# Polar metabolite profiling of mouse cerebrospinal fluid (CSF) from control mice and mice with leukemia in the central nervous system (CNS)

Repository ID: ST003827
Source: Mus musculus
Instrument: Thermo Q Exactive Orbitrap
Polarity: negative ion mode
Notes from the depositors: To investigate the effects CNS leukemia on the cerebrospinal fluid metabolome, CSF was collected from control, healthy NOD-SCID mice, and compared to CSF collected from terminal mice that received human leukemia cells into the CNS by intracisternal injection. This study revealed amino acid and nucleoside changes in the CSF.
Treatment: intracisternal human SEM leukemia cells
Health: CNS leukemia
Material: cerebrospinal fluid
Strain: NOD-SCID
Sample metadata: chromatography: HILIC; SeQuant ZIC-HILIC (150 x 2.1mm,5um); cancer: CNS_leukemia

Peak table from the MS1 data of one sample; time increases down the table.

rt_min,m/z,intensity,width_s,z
7.51,272.041,1.3e6,12,-
7.51,286.057,1.2e6,25,-
7.51,321.083,1.1e6,17,-
7.51,220.046,1.0e6,16,-
7.51,335.099,1.0e6,11,-
7.51,288.073,1.0e6,10,-
7.51,108.046,9.7e5,11,-
7.51,425.095,9.0e5,13,-
7.51,137.024,8.8e5,14,-
7.51,279.072,8.7e5,24,-
7.51,127.040,8.3e5,30,-
7.51,346.079,7.8e5,9,-
7.51,302.052,7.4e5,14,-
7.51,388.089,6.9e5,11,-
7.51,264.109,6.2e5,8,-
7.51,281.052,5.3e5,11,-
7.51,290.088,5.1e5,6,-
7.51,318.083,4.9e5,5,-
7.51,381.068,4.9e5,3,-
7.51,605.118,4.8e5,11,-
7.52,390.122,1.6e6,9,-
7.52,260.078,4.8e5,9,-
7.53,88.040,4.2e6,14,-
7.53,125.024,2.1e6,30,-
7.53,144.030,1.7e6,29,-
7.53,492.068,1.4e6,12,-
7.53,298.057,1.1e6,19,-
7.53,407.084,1.1e6,21,-
7.53,261.073,9.9e5,4,-
7.53,145.067,9.4e5,19,-
7.53,261.047,7.8e5,11,-
7.53,432.083,7.0e5,11,-
7.53,120.031,7.0e5,11,-
7.53,422.112,6.8e5,11,-
7.53,533.096,6.7e5,13,-
7.53,573.092,6.1e5,13,-
7.53,465.089,5.3e5,10,-
7.53,421.116,5.2e5,5,-
7.53,389.126,4.7e5,5,-
7.53,376.090,4.7e5,6,-
7.53,530.120,4.7e5,10,-
7.55,493.065,4.3e6,13,1
7.55,531.117,2.1e6,12,1
7.55,465.070,1.4e6,10,-
7.55,317.975,1.2e6,13,-
7.55,491.085,5.2e5,8,-
7.56,190.094,5.2e6,14,-
7.56,146.063,3.3e6,29,-
7.56,135.056,3.0e6,68,-
7.56,433.080,2.9e6,9,1
7.56,221.030,1.6e6,5,-
7.56,343.031,1.6e6,11,-
7.56,102.020,1.2e6,44,-
7.56,118.015,1.1e6,38,-
7.56,172.062,9.7e5,35,-
7.56,193.008,8.3e5,22,-
7.56,287.058,7.5e5,10,-
7.56,352.973,7.0e5,5,-
7.56,157.051,5.4e5,6,-
7.56,181.062,5.1e5,8,-
7.56,327.057,5.0e5,6,-
7.56,272.078,4.8e5,6,-
7.58,291.073,4.9e6,17,1
7.58,374.079,3.7e6,13,-
7.58,180.067,2.9e6,14,-
7.58,155.035,2.1e6,41,-
7.58,249.042,1.5e6,6,-
7.58,223.046,1.0e6,6,-
7.58,265.074,9.9e5,6,-
7.58,293.065,8.9e5,8,-
7.58,555.122,7.9e5,6,-
7.58,181.014,7.8e5,19,-
7.58,345.064,6.8e5,32,-
7.58,242.067,6.1e5,13,-
7.58,306.084,5.1e5,5,-
7.58,139.051,5.0e5,8,-
7.58,367.052,4.8e5,5,-
7.58,383.084,4.8e5,11,-
7.60,274.025,5.2e5,5,-
7.61,185.057,2.5e6,13,-
7.61,562.112,2.1e6,10,-
7.61,564.111,1.8e6,16,1
7.61,233.083,1.7e6,6,-
7.61,120.063,1.5e6,17,-
7.61,179.056,1.3e6,21,-
7.61,297.047,1.2e6,6,-
7.61,255.036,1.1e6,6,-
7.61,476.086,9.4e5,25,1
7.61,365.073,8.0e5,5,-
7.61,226.018,7.9e5,46,-
7.61,325.078,6.4e5,6,-
7.61,323.079,6.3e5,6,-
7.61,249.025,6.1e5,6,-
7.61,148.033,4.8e5,8,-
7.61,122.025,4.8e5,16,-
7.61,467.086,4.6e5,5,-
7.63,234.079,5.2e6,11,-
7.63,587.112,3.0e6,16,1
7.63,595.097,1.5e6,16,1
7.63,311.008,4.9e5,11,-
7.64,189.021,4.3e6,19,-
7.64,406.069,3.8e6,26,-
7.64,105.048,2.2e6,6,-
7.64,203.037,1.6e6,32,-
7.64,234.992,1.4e6,13,-
7.64,187.073,1.2e6,19,-
7.64,333.064,1.2e6,12,-
7.64,188.025,1.1e6,21,-
7.64,105.029,8.5e5,8,-
7.64,148.994,7.9e5,19,-
7.64,285.047,5.7e5,5,-
7.66,163.061,1.5e6,65,-
7.66,105.012,8.0e5,6,-
7.66,96.970,4.8e5,8,-
7.69,104.991,2.4e6,5,-
7.69,138.002,1.6e6,43,-
7.69,211.046,1.4e6,11,-
7.69,148.062,1.3e6,44,-
7.69,108.004,1.0e6,82,-
7.69,254.999,1.0e6,7,-
7.69,105.031,9.8e5,21,-
7.69,186.077,6.5e5,10,-
7.69,156.067,5.4e5,13,-
7.69,199.991,5.1e5,8,-
7.72,105.022,4.9e6,10,-
7.72,341.019,3.0e6,16,-
7.72,214.036,2.1e6,24,-
7.72,423.025,1.3e6,13,1
7.72,184.062,5.3e5,10,-
7.74,269.031,1.3e6,21,-
7.74,330.980,1.0e6,23,-
7.74,790.940,8.2e5,5,-
7.74,193.072,8.1e5,6,-
7.74,484.094,4.8e5,6,-
7.74,105.009,4.8e5,11,-
7.77,104.990,2.3e6,21,-
7.77,166.054,7.9e5,56,-
7.77,164.036,5.1e5,6,-
7.80,142.051,1.3e6,81,-
7.80,92.043,6.8e5,29,-
7.80,207.030,6.1e5,21,-
7.80,593.118,4.9e5,14,-
7.82,286.920,1.5e6,37,-
7.84,494.097,6.0e5,14,-
7.84,398.058,4.9e5,27,-
7.85,105.023,5.4e6,14,-
7.85,221.036,5.1e6,25,-
7.85,306.064,3.1e6,18,-
7.85,219.043,2.0e6,5,-
7.85,347.043,1.4e6,19,-
7.85,186.041,1.4e6,46,-
7.85,294.083,1.4e6,17,-
7.85,425.058,1.1e6,16,-
7.85,288.918,7.7e5,32,-
7.85,486.111,6.4e5,15,-
7.85,96.970,5.8e5,10,-
7.85,167.035,5.6e5,6,-
7.85,387.105,5.4e5,27,-
7.85,223.046,5.3e5,5,-
7.87,462.107,4.9e5,10,-
7.88,131.016,1.1e6,30,-
7.88,158.046,1.0e6,21,-
7.88,272.089,7.0e5,32,-
7.88,503.085,5.4e5,13,-
7.88,193.072,5.4e5,11,-
7.88,169.014,5.3e5,10,-
7.88,195.030,5.3e5,10,-
7.90,88.004,4.9e6,6,-
7.90,297.009,1.2e6,19,-
7.90,377.073,1.1e6,19,-
7.90,350.073,9.1e5,17,-
7.90,296.063,9.0e5,20,-
7.90,120.071,8.0e5,8,-
7.90,491.085,7.3e5,22,-
7.90,105.026,7.1e5,10,-
7.90,273.042,5.7e5,16,-
7.93,174.077,3.4e6,60,-
7.93,219.021,2.3e6,25,-
7.93,449.075,1.3e6,35,-
7.93,258.985,9.4e5,4,-
7.93,508.076,8.1e5,22,-
7.93,218.945,6.0e5,22,-
7.93,330.036,5.3e5,16,-
7.93,392.065,5.0e5,21,-
7.95,304.036,2.5e6,24,-
7.95,202.036,2.4e6,21,-
7.95,328.036,1.4e6,14,-
7.95,305.068,1.3e6,15,-
7.95,232.051,1.1e6,14,-
7.95,274.025,9.6e5,13,-
7.95,232.064,9.4e5,11,-
7.95,485.127,6.7e5,14,-
7.95,449.058,6.4e5,14,-
7.95,275.057,5.8e5,10,-
7.95,527.089,5.6e5,21,-
7.97,689.028,1.1e6,12,1
7.98,329.033,4.5e6,15,-
7.98,206.031,3.5e6,48,-
7.98,403.061,2.2e6,22,1
7.98,127.999,1.8e6,48,-
